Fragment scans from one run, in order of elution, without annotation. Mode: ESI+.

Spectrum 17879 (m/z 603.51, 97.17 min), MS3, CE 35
265.251  999, 319.369  824, 263.356  579, 341.321  502, 529.839  427, 245.283  327
201.291  321, 321.225  299, 247.102  250, 461.505  207, 266.904  174, 417.431  157
249.301  109, 429.224  101, 213.087  91, 323.119  74, 223.104  66, 179.257  63
231.022  46

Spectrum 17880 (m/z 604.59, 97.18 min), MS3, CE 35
264.408  999, 192.283  691, 265.076  577, 206.138  410, 204.302  376, 178.034  310
282.510  272, 185.152  265, 459.318  231, 320.177  208, 217.882  202, 201.261  186
313.144  182, 529.655  170, 341.385  151, 252.442  140, 245.332  117

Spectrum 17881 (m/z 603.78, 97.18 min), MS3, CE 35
249.359  999, 320.425  480, 175.403  450, 265.267  303

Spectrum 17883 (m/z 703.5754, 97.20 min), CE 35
685.550  999, 626.365  61, 666.933  32, 561.505  29, 610.228  25, 410.678  22

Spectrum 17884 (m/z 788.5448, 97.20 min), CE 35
603.507  999

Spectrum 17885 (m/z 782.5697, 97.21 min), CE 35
262.084  999, 263.248  689, 478.754  588, 419.121  559, 518.208  511, 641.533  445
764.759  405, 526.847  341, 549.122  327, 519.025  272, 502.474  251, 375.293  245
496.572  165, 747.031  165, 424.067  163, 244.092  145, 754.641  139, 508.517  131
639.378  122, 557.249  114, 664.616  100, 592.612  96, 527.448  88, 445.360  88
739.035  79, 528.610  71, 522.124  71

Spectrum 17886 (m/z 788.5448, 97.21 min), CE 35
604.652  999, 603.704  328, 523.196  25, 690.979  24

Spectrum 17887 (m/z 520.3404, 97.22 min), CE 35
502.421  999, 184.098  193, 489.141  28

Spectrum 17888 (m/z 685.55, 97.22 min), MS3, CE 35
502.625  999, 626.358  967, 534.202  67, 236.483  51

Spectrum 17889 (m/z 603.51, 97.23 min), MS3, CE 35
529.519  999, 267.231  795, 319.321  763, 265.105  737, 191.440  562, 245.340  307
195.313  276, 188.726  256, 255.557  246, 341.376  193, 221.210  161, 170.826  142
273.351  135, 495.816  113, 470.943  98, 247.131  94, 216.965  94, 187.186  80
283.319  80, 321.150  66, 521.097  59

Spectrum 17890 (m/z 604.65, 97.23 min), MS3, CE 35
263.012  999, 264.529  834, 187.068  833, 266.498  821, 542.486  621, 224.946  487
530.465  250, 265.307  213, 249.429  176, 246.249  153, 209.091  138, 193.184  123

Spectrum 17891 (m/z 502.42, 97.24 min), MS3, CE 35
443.295  999, 280.346  88, 264.595  33, 273.700  32, 263.779  24, 163.025  21

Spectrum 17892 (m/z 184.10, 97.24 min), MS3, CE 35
86.078  999, 124.953  377, 60.038  235, 104.133  48, 165.996  43

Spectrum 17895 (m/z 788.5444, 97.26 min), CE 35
604.536  999, 603.533  845

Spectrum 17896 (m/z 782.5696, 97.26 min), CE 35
355.093  999, 518.697  943, 377.423  701, 552.224  648, 765.755  639, 496.279  618
520.282  515, 658.349  445, 478.444  433, 699.480  389, 646.934  383, 523.034  360
739.390  252, 526.573  221, 571.315  221, 715.893  145, 755.709  144, 381.401  143

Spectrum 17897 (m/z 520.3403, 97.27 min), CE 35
502.489  999, 183.952  141, 489.292  59

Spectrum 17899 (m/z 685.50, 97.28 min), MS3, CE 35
626.486  999, 502.616  229, 277.983  74, 363.552  40, 527.265  26

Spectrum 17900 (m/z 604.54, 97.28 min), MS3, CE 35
263.328  999, 265.209  881, 267.281  752, 321.553  685, 548.312  526, 249.224  430
338.071  418, 261.263  415, 247.220  257, 193.704  250, 319.361  181, 501.676  161
340.406  140, 213.333  132, 266.103  121, 187.241  121, 205.234  98, 245.448  98
567.832  62

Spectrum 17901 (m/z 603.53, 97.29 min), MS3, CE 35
356.872  999, 511.843  782, 321.598  748, 547.922  616, 431.187  610, 201.310  569
195.122  463, 244.868  405, 493.803  365, 227.218  302, 267.315  219

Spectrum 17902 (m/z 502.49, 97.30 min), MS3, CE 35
443.254  999, 162.882  43, 280.356  42, 201.300  26

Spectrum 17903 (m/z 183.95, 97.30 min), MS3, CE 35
125.000  999, 85.929  863, 166.147  151, 60.001  55

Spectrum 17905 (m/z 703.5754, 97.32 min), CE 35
686.274  999, 563.378  438, 507.531  394, 463.428  389, 687.381  351, 633.692  340
254.106  315, 589.706  230, 564.756  209, 661.665  191, 601.764  165, 518.661  138
411.342  125, 512.335  112

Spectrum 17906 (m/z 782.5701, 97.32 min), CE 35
399.093  999, 521.573  918, 387.090  809, 365.317  755, 527.676  696, 635.409  663
765.620  622, 496.408  604, 479.350  585, 737.697  560, 707.589  550, 285.736  503
501.530  402, 262.154  312, 546.523  278, 652.317  193

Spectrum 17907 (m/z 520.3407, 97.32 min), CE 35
502.475  999, 183.993  173, 489.158  162, 369.180  21

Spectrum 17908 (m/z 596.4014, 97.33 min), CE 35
561.213  999, 543.452  80, 578.545  37

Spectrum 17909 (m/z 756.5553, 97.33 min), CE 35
614.472  999, 615.508  763, 496.361  549, 685.201  517, 669.259  503, 482.538  404
521.651  351, 595.367  345, 644.500  343, 444.274  319, 720.300  310, 713.466  252
450.452  249, 589.238  240, 629.177  240, 424.284  212, 313.104  201, 670.232  190
702.482  158, 624.305  149, 367.138  148, 689.184  130, 383.428  113, 536.026  112
697.468  93, 688.361  85, 594.122  85

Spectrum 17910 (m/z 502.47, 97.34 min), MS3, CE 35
443.322  999, 280.326  55, 175.226  49, 163.103  39, 185.158  38, 263.072  23

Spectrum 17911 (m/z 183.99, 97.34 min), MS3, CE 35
85.994  999, 124.694  574

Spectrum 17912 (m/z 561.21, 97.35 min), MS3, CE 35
543.274  999, 443.404  130, 313.439  112, 413.131  87, 257.453  82, 231.006  58
543.975  44, 532.849  35, 399.806  34

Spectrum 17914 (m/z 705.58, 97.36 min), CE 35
687.463  999, 563.874  877, 686.529  790, 628.638  540, 393.261  385, 627.099  374
421.266  341, 463.920  278, 591.726  240, 650.611  233, 337.100  195, 449.482  149
601.662  119, 239.069  117, 566.362  116, 573.593  107, 522.448  63, 564.520  58
392.371  46, 529.492  41

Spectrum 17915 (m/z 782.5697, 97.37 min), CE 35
476.464  999, 526.482  963, 782.579  942, 380.274  767, 523.623  683, 260.325  612
496.185  543, 602.134  516, 765.649  484, 666.654  465, 527.909  437, 491.505  396
583.279  382, 678.640  350, 767.573  348, 522.923  344, 262.307  336, 478.341  326
725.746  295, 737.065  286, 579.021  282, 306.320  277, 427.431  245, 497.597  234
747.592  202, 628.754  190, 594.450  177, 599.470  177, 500.344  141, 621.690  140
285.018  127, 449.888  127, 502.727  120, 704.662  103

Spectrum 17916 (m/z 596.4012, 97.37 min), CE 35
561.373  999, 560.734  191, 543.286  46

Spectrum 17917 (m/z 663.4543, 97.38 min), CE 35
607.311  999, 551.369  426, 495.566  26

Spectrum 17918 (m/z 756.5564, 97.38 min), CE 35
496.473  999, 737.528  492, 721.525  440, 518.441  413, 565.414  357, 615.485  339
536.312  289, 462.366  256, 657.754  231, 329.374  224, 394.190  183, 551.357  182
601.820  148, 713.965  140, 689.739  123, 614.325  113, 720.828  95

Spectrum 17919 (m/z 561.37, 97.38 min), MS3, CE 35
543.407  999, 313.405  113, 286.977  78, 197.479  60, 413.425  55, 162.560  32
305.209  30, 468.738  27, 469.460  26, 331.084  23, 487.057  21

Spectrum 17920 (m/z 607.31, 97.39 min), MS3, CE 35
551.280  999, 495.370  267

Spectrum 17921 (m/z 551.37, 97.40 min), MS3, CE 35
495.341  999, 439.240  39

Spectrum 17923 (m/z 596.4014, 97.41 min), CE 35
561.431  999, 560.827  249, 543.234  66, 578.915  33

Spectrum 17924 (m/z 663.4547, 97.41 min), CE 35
607.309  999, 551.345  493, 495.327  54

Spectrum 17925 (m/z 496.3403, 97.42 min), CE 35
183.982  999, 479.401  822, 478.409  462, 184.979  176

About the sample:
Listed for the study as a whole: food metagenome, blank sample
MS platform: LTQ-FT (Thermo Fisher Scientific)
Sample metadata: organism: food metagenome; food: Bread
Dataset: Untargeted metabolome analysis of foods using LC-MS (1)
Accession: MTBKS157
